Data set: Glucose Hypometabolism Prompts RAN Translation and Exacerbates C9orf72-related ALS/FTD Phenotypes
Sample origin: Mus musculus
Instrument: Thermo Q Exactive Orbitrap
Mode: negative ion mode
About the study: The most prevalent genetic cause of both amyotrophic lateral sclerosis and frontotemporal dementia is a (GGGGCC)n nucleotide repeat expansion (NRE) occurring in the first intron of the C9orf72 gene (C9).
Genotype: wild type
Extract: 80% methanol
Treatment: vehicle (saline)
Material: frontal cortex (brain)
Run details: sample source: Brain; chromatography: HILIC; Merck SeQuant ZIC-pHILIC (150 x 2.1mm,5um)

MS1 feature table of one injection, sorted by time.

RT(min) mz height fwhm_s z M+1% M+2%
11.36 620.137 8.4e4 6 - - -
11.36 442.055 6.8e4 5 - - -
11.36 450.140 6.7e4 8 - - -
11.36 164.035 6.1e4 13 - - -
11.38 154.012 1.3e5 12 - - -
11.38 428.040 8.6e4 5 - - -
11.38 127.003 8.5e4 20 - - -
11.38 563.182 8.2e4 15 - - -
11.38 503.161 7.0e4 15 - - -
11.38 171.066 6.5e4 29 - - -
11.38 156.912 6.4e4 14 - - -
11.38 152.035 6.2e4 37 - - -
11.38 406.950 5.9e4 7 - - -
11.38 303.022 5.5e4 8 - - -
11.38 83.025 5.3e4 7 - - -
11.38 86.025 4.7e4 34 - - -
11.40 71.014 2.4e5 9 - - -
11.40 362.077 2.3e5 12 - - -
11.40 295.002 2.2e5 8 - - -
11.40 122.025 1.7e5 13 - - -
11.40 265.067 1.5e5 9 - - -
11.40 394.098 1.2e5 11 - - -
11.40 316.048 9.6e4 6 - - -
11.40 636.197 9.2e4 8 - - -
11.40 440.051 8.2e4 9 - - -
11.40 117.056 7.8e4 7 - - -
11.40 306.047 5.9e4 9 - - -
11.40 115.015 5.4e4 6 - - -
11.40 441.051 5.3e4 11 - - -
11.40 326.906 3.0e4 9 - - -
11.40 257.078 2.8e4 11 - - -
11.40 111.016 2.8e4 7 - - -
11.42 266.004 2.9e5 9 - - -
11.42 124.007 2.0e5 26 - - -
11.42 131.823 1.1e5 11 - - -
11.42 135.045 9.4e4 24 - - -
11.42 171.102 7.3e4 12 - - -
11.42 615.154 5.1e4 5 - - -
11.44 418.069 2.6e5 9 1 10 -
11.44 314.994 9.4e4 6 - - -
